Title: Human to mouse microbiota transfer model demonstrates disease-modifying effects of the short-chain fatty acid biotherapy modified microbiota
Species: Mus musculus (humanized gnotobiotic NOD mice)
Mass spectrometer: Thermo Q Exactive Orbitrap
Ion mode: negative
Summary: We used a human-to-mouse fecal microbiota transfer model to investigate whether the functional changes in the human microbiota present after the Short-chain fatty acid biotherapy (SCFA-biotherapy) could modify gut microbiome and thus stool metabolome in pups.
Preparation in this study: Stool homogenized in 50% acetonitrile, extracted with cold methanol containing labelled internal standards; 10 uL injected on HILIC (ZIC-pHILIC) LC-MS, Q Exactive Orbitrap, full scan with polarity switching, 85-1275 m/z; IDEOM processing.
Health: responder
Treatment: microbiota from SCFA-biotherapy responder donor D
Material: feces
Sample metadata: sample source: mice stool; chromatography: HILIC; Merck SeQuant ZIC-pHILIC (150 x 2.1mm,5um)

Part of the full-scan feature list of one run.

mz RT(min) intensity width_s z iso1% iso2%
289.069 14.35 3.9e5 18 - - -
490.169 14.37 3.4e5 23 - - -
131.046 14.37 2.7e5 16 - - -
138.067 14.38 3.5e5 11 - - -
267.135 14.38 3.0e5 23 - - -
89.024 14.40 1.1e6 6 - - -
175.061 14.40 5.8e5 52 - - -
253.093 14.40 3.3e5 17 - - -
464.214 14.40 2.8e5 15 - - -
340.125 14.40 2.8e5 26 - - -
206.057 14.42 1.2e6 36 - - -
332.146 14.42 7.5e5 15 - - -
145.050 14.42 4.7e5 64 - - -
188.039 14.42 3.0e5 15 - - -
237.007 14.42 2.9e5 19 - - -
932.791 14.42 2.6e5 21 - - -
230.067 14.43 2.8e6 51 1 9 -
196.028 14.43 1.8e6 26 - - -
222.044 14.43 1.3e6 40 - - -
144.066 14.43 1.1e6 28 - - -
285.085 14.43 5.6e5 16 - - -
277.140 14.43 3.3e5 16 - - -
85.029 14.43 2.8e5 72 - - -
389.072 14.45 1.6e6 18 1 17 -
284.105 14.45 2.8e5 25 - - -
182.057 14.46 5.5e5 15 - - -
368.157 14.46 2.7e5 24 - - -
323.056 14.46 2.6e5 17 - - -
256.094 14.48 6.3e5 24 - - -
170.046 14.48 5.6e5 18 - - -
123.061 14.48 5.3e5 17 - - -
173.045 14.48 4.9e5 54 - - -
239.077 14.48 4.7e5 33 - - -
470.144 14.48 4.6e5 15 - - -
254.078 14.48 3.5e5 18 - - -
216.051 14.49 1.6e6 33 1 13 -
932.291 14.49 4.0e5 22 - - -
298.115 14.49 3.5e5 13 - - -
167.035 14.49 3.0e5 33 - - -
162.077 14.49 2.8e5 16 - - -
485.150 14.49 2.7e5 50 - - -
176.044 14.51 7.4e5 18 - - -
430.157 14.51 4.2e5 20 - - -
247.130 14.51 3.7e5 15 - - -
444.136 14.51 3.5e5 22 - - -
998.309 14.51 3.0e5 16 - - -
288.071 14.51 2.8e5 29 - - -
260.077 14.52 1.1e6 53 - - -
141.017 14.52 1.0e6 24 - - -
187.025 14.52 5.7e5 22 - - -
146.027 14.52 5.2e5 6 - - -
249.097 14.52 4.5e5 40 - - -
261.073 14.52 3.6e5 29 - - -
205.071 14.54 1.3e6 31 - - -
121.029 14.54 7.5e5 26 - - -
243.062 14.54 7.2e5 34 - - -
289.051 14.54 3.5e5 35 - - -
221.078 14.54 2.9e5 29 - - -
360.093 14.54 2.8e5 26 - - -
381.082 14.54 2.6e5 24 - - -
367.105 14.55 9.4e5 17 - - -
227.023 14.55 6.3e5 22 - - -
334.126 14.55 4.8e5 13 - - -
87.008 14.55 3.7e5 23 - - -
275.076 14.55 3.6e5 26 - - -
404.177 14.55 2.9e5 18 - - -
238.039 14.57 9.4e5 21 - - -
255.051 14.57 7.9e5 57 - - -
153.017 14.57 5.5e5 20 - - -
371.121 14.57 4.3e5 24 - - -
311.099 14.57 3.8e5 21 - - -
245.028 14.57 3.2e5 22 - - -
359.120 14.58 8.6e5 19 - - -
314.101 14.58 7.3e5 18 - - -
228.118 14.58 5.4e5 27 - - -
344.111 14.58 4.5e5 16 - - -
226.083 14.58 4.0e5 16 - - -
163.073 14.58 3.0e5 18 - - -
146.022 14.58 2.8e5 6 - - -
242.052 14.60 1.4e6 25 - - -
425.167 14.60 3.0e5 19 - - -
201.060 14.60 2.6e5 35 - - -
201.039 14.61 6.8e5 96 - - -
311.056 14.61 6.4e5 59 - - -
210.040 14.61 6.1e5 33 - - -
155.035 14.61 3.9e5 46 - - -
291.156 14.61 3.6e5 17 - - -
309.109 14.61 3.5e5 17 - - -
285.061 14.61 3.4e5 51 - - -
452.141 14.61 3.4e5 54 - - -
258.109 14.61 2.7e5 30 - - -
215.024 14.61 2.6e5 25 - - -
101.024 14.63 2.4e6 30 1 6 -
225.007 14.63 8.6e5 37 - - -
331.163 14.63 4.3e5 16 - - -
366.106 14.63 3.7e5 23 - - -
446.178 14.63 3.6e5 16 - - -
314.135 14.64 2.8e6 16 1 14 -
357.177 14.64 3.1e5 20 - - -
206.067 14.64 3.0e5 19 - - -
242.078 14.64 2.7e5 27 - - -
223.109 14.66 9.4e5 13 - - -
285.028 14.66 7.8e5 18 - - -
261.061 14.66 2.7e5 61 - - -
286.105 14.67 4.1e5 24 - - -
259.013 14.67 3.7e5 20 - - -
202.083 14.69 1.0e6 16 - - -
164.072 14.69 1.0e6 20 - - -
270.061 14.69 8.3e5 25 - - -
324.093 14.69 5.6e5 14 - - -
146.023 14.69 5.2e5 3 - - -
194.039 14.69 4.9e5 24 - - -
87.008 14.69 4.1e5 7 - - -
394.172 14.69 3.9e5 17 - - -
414.161 14.69 3.2e5 38 - - -
447.175 14.69 2.7e5 15 - - -
88.040 14.70 1.6e6 7 - - -
269.066 14.70 4.8e5 47 - - -
161.056 14.70 4.5e5 16 - - -
187.109 14.73 2.5e6 15 1 10 -
222.991 14.73 6.0e5 18 - - -
132.066 14.73 4.2e5 15 - - -
173.057 14.75 2.4e6 16 1 8 -
299.040 14.75 7.2e5 17 - - -
391.135 14.75 7.2e5 16 - - -
244.082 14.75 6.3e5 20 - - -
186.051 14.75 4.1e5 21 - - -
279.017 14.75 3.1e5 25 - - -
94.980 14.76 2.6e6 98 - - -
146.069 14.76 8.1e5 10 - - -
278.088 14.76 5.9e5 30 - - -
414.126 14.76 4.6e5 22 - - -
401.129 14.76 2.8e5 16 - - -
501.095 14.76 2.8e5 16 - - -
146.026 14.78 1.3e6 15 - - -
259.082 14.78 7.6e5 18 - - -
231.062 14.78 2.9e5 20 - - -
201.007 14.78 2.7e5 18 - - -
88.040 14.80 2.5e6 13 1 6 -
241.036 14.80 9.5e5 21 - - -
146.022 14.80 8.0e5 5 - - -
276.072 14.80 6.4e5 36 - - -
92.047 14.80 4.6e5 10 - - -
181.014 14.80 4.4e5 24 - - -
471.182 14.80 3.2e5 16 - - -
137.024 14.80 2.6e5 15 - - -
287.077 14.81 2.3e6 36 - - -
299.136 14.81 2.3e6 16 1 16 -
199.061 14.81 6.4e5 36 - - -
329.110 14.81 5.6e5 13 - - -
315.132 14.81 3.2e5 17 - - -
283.070 14.81 3.2e5 13 - - -
290.070 14.83 8.7e5 19 - - -
228.051 14.83 6.5e5 38 - - -
316.085 14.83 4.3e5 14 - - -
312.120 14.83 4.1e5 14 - - -
459.173 14.83 2.7e5 52 - - -
94.029 14.83 2.7e5 14 - - -
326.109 14.84 2.6e6 30 1 14 -
419.131 14.84 1.6e6 31 1 22 -
232.046 14.84 1.6e6 16 - - -
146.055 14.84 1.5e6 13 - - -
146.062 14.84 1.2e6 7 - - -
271.057 14.84 1.2e6 15 - - -
415.183 14.84 1.0e6 22 - - -
208.020 14.84 6.0e5 23 - - -
325.035 14.84 5.7e5 18 - - -
204.088 14.84 4.2e5 11 - - -
287.034 14.84 3.7e5 16 - - -
317.086 14.84 3.5e5 22 - - -
458.148 14.84 3.4e5 21 - - -
152.059 14.86 2.0e6 16 - - -
202.003 14.86 1.6e6 16 - - -
244.046 14.86 8.9e5 23 - - -
265.083 14.86 8.2e5 17 - - -
361.124 14.86 6.2e5 28 - - -
270.109 14.86 5.6e5 18 - - -
257.125 14.86 5.2e5 18 - - -
297.145 14.86 5.0e5 13 - - -
272.125 14.86 4.1e5 38 - - -
153.055 14.86 4.1e5 24 - - -
243.018 14.86 4.0e5 26 - - -
286.079 14.86 3.1e5 53 - - -
315.081 14.87 2.8e6 12 - - -
94.980 14.87 2.7e6 5 - - -
280.092 14.87 8.2e5 17 - - -
300.048 14.87 6.0e5 9 - - -
331.045 14.87 5.9e5 8 - - -
290.045 14.87 4.9e5 20 - - -
288.082 14.87 4.0e5 13 - - -
337.062 14.87 3.7e5 12 - - -
291.072 14.87 3.3e5 20 - - -
354.104 14.87 3.0e5 22 - - -
318.082 14.87 3.0e5 20 - - -
280.049 14.87 2.8e5 25 - - -
277.056 14.87 2.6e5 33 - - -
304.103 14.89 2.4e6 44 - - -
186.026 14.89 1.3e6 16 - - -
246.061 14.89 1.2e6 38 - - -
184.001 14.89 1.2e6 15 - - -
301.053 14.89 9.2e5 19 - - -
184.061 14.89 4.9e5 27 - - -
293.099 14.89 3.9e5 15 - - -
446.184 14.89 2.9e5 5 - - -
213.051 14.89 2.8e5 18 - - -
146.058 14.90 1.7e6 19 - - -
147.043 14.90 9.2e5 18 - - -
297.083 14.90 6.9e5 20 - - -
245.078 14.90 6.8e5 14 - - -
356.098 14.90 3.5e5 40 - - -
216.060 14.90 3.0e5 14 - - -
146.034 14.92 2.1e6 12 - - -
146.065 14.92 1.8e6 19 - - -
224.067 14.92 1.6e6 15 - - -
348.091 14.92 1.2e6 32 1 16 -
146.022 14.92 1.0e6 6 - - -
146.030 14.92 9.5e5 12 - - -
303.072 14.92 9.1e5 28 - - -
319.066 14.92 3.9e5 20 - - -
310.056 14.92 2.9e5 13 - - -
132.037 14.92 2.6e5 17 - - -
205.035 14.92 2.5e5 54 - - -
150.023 14.93 1.5e6 19 2 18 -
335.146 14.93 7.9e5 15 - - -
305.107 14.93 5.0e5 18 - - -
241.002 14.93 3.2e5 19 - - -
416.119 14.93 3.2e5 28 - - -
273.061 14.95 1.3e6 45 - - -
510.143 14.95 8.2e5 10 - - -
490.167 14.95 5.0e5 12 - - -
453.102 14.95 3.8e5 7 - - -
248.023 14.96 3.7e5 24 - - -
280.105 14.96 3.1e5 10 - - -
290.101 14.96 2.9e5 19 - - -
94.980 14.98 2.8e6 6 - - -
307.052 14.98 6.3e5 13 - - -
355.150 14.98 6.0e5 13 - - -
464.214 14.98 4.7e5 11 - - -
347.157 14.98 3.7e5 12 - - -
384.096 14.98 3.5e5 18 - - -
240.018 14.98 3.0e5 18 - - -
605.176 14.98 2.8e5 15 - - -
277.104 14.98 2.7e5 24 - - -
290.088 14.99 8.3e5 35 - - -
87.008 14.99 5.5e5 14 - - -
308.099 14.99 5.0e5 27 - - -
173.093 14.99 4.3e5 16 - - -
648.163 14.99 4.1e5 6 - - -
253.057 14.99 3.4e5 70 - - -
430.194 14.99 3.2e5 41 - - -
181.060 14.99 3.0e5 14 - - -
236.023 14.99 3.0e5 22 - - -
291.120 14.99 3.0e5 38 - - -
131.035 15.01 2.5e6 43 - - -
124.040 15.01 2.2e6 22 1 8 -
199.025 15.01 7.9e5 26 - - -
207.051 15.01 7.1e5 35 - - -
516.156 15.01 7.1e5 11 - - -
218.039 15.01 5.9e5 21 - - -
188.104 15.01 5.8e5 16 - - -
127.051 15.01 5.4e5 13 - - -
240.026 15.01 3.4e5 13 - - -
296.161 15.01 2.9e5 19 - - -
126.056 15.01 2.8e5 29 - - -
329.134 15.01 2.5e5 12 - - -
528.156 15.02 1.3e6 13 - - -
196.061 15.02 8.9e5 21 - - -
219.051 15.02 8.0e5 33 - - -
327.093 15.02 6.6e5 26 - - -
167.044 15.02 6.2e5 14 - - -
430.230 15.02 4.6e5 17 - - -
283.105 15.02 4.4e5 23 - - -
317.147 15.02 3.7e5 20 - - -
235.046 15.02 3.2e5 38 - - -
271.141 15.04 1.8e6 31 1 16 -
90.971 15.04 1.2e6 116 - - -
152.072 15.04 1.1e6 12 - - -
341.143 15.04 5.2e5 13 - - -
94.030 15.04 3.2e5 8 - - -
144.078 15.04 2.6e5 15 - - -
359.061 15.05 2.6e6 20 1 20 -
604.172 15.05 1.1e6 13 - - -
191.056 15.05 1.0e6 29 - - -
229.035 15.05 8.0e5 28 - - -
263.060 15.05 6.7e5 16 - - -
162.049 15.05 3.7e5 19 - - -
705.204 15.05 3.7e5 10 - - -
269.088 15.05 3.6e5 30 - - -
389.167 15.05 3.0e5 22 - - -
114.028 15.05 2.9e5 18 - - -
442.119 15.05 2.7e5 6 - - -
101.024 15.07 2.7e6 21 - - -
683.224 15.07 2.5e6 12 1 22 11
487.177 15.07 1.6e6 9 - - -
266.089 15.07 7.3e5 17 - - -
582.166 15.07 5.0e5 13 - - -
87.008 15.07 4.7e5 15 - - -
236.077 15.07 4.6e5 22 - - -
225.061 15.07 4.1e5 47 - - -
141.004 15.07 3.9e5 19 - - -
381.101 15.07 3.0e5 18 - - -
223.028 15.07 2.6e5 24 - - -
85.278 15.07 2.6e5 16 - - -
521.171 15.08 1.5e6 12 1 27 -
543.153 15.08 6.7e5 9 - - -
379.061 15.08 6.1e5 16 - - -
85.029 15.08 2.8e5 15 - - -
119.035 15.10 2.8e6 25 1 5 -
359.120 15.10 1.7e6 13 1 17 -
404.104 15.10 1.4e6 14 - - -
149.045 15.10 7.7e5 22 - - -
325.125 15.10 6.6e5 13 - - -
371.157 15.10 4.9e5 18 - - -
377.085 15.11 2.7e6 14 1 14 31
143.035 15.11 1.9e6 23 - - -
247.093 15.11 7.8e5 43 - - -
529.158 15.11 3.4e5 16 - - -
423.120 15.11 3.2e5 19 - - -
323.097 15.11 2.6e5 18 - - -
260.125 15.13 2.5e6 16 1 14 -
660.246 15.13 1.3e6 10 1 29 -
241.094 15.13 1.2e6 16 - - -
332.146 15.13 9.3e5 33 - - -
302.055 15.13 8.0e5 19 - - -
387.115 15.13 7.2e5 25 - - -
274.056 15.13 3.8e5 24 - - -
176.056 15.13 2.7e5 23 - - -
476.151 15.13 2.6e5 12 - - -
160.061 15.14 1.3e6 26 - - -
340.112 15.14 9.9e5 16 - - -
245.066 15.14 8.0e5 24 - - -
262.093 15.14 5.7e5 20 - - -
313.152 15.16 3.9e5 17 - - -
479.156 15.16 3.0e5 12 - - -
341.040 15.16 2.8e5 13 - - -
291.018 15.16 2.8e5 16 - - -
474.146 15.18 2.9e6 14 1 21 -
90.971 15.18 1.3e6 6 - - -
185.045 15.18 5.7e5 23 - - -
301.078 15.18 4.8e5 37 - - -
357.141 15.19 8.3e5 19 - - -
373.160 15.19 5.6e5 16 - - -
171.030 15.21 2.8e6 24 - - -
316.115 15.21 8.1e5 39 1 20 -
374.168 15.21 7.2e5 17 1 22 -
239.067 15.21 5.0e5 15 - - -
198.041 15.21 3.9e5 27 - - -
338.087 15.21 3.6e5 16 - - -
275.077 15.21 3.2e5 27 - - -
334.075 15.21 2.8e5 21 - - -
356.157 15.21 2.7e5 14 - - -
371.120 15.21 2.6e5 27 - - -
310.069 15.22 6.1e5 16 - - -
88.040 15.22 5.9e5 20 - - -
218.029 15.22 5.8e5 15 - - -
193.017 15.22 4.1e5 15 - - -
312.094 15.22 4.1e5 14 - - -
115.003 15.24 7.8e5 24 - - -
229.046 15.24 6.0e5 19 - - -
466.123 15.25 1.2e6 25 1 20 -
190.051 15.25 3.8e5 27 - - -
451.167 15.25 2.8e5 10 - - -
190.072 15.25 2.6e5 45 - - -
137.040 15.27 2.9e6 16 - - -
171.006 15.27 1.7e6 14 1 18 -
154.012 15.27 1.3e6 15 - - -
189.040 15.27 6.4e5 25 - - -
286.093 15.27 3.7e5 41 - - -
114.019 15.27 2.8e5 23 - - -
282.065 15.28 6.2e5 17 - - -
213.040 15.28 5.1e5 48 - - -
169.986 15.28 4.1e5 14 - - -
458.141 15.28 4.0e5 19 - - -
443.144 15.28 3.6e5 15 - - -
266.077 15.28 3.5e5 18 - - -
187.988 15.28 3.4e5 14 - - -
258.061 15.28 3.0e5 53 - - -
159.030 15.30 2.1e6 21 - - -
90.971 15.30 1.3e6 4 - - -
329.111 15.30 6.4e5 16 - - -
115.040 15.30 5.3e5 24 - - -
275.034 15.30 4.0e5 15 - - -
87.008 15.30 2.7e5 5 - - -
157.014 15.31 5.2e5 21 - - -
274.140 15.31 2.8e5 16 - - -
172.033 15.31 2.8e5 18 - - -
289.140 15.33 6.6e5 30 - - -
117.075 15.33 3.1e5 13 - - -
243.098 15.33 2.9e5 16 - - -
142.051 15.34 2.1e6 29 - - -
306.138 15.34 5.4e5 20 - - -
217.083 15.36 2.2e6 19 - - -
185.057 15.36 5.0e5 16 - - -
284.044 15.36 3.8e5 26 - - -
174.023 15.36 3.6e5 17 - - -
286.055 15.36 2.8e5 20 - - -
194.032 15.36 2.8e5 22 - - -
384.188 15.36 2.7e5 16 - - -
90.971 15.37 1.5e6 7 - - -
200.068 15.37 6.9e5 14 - - -
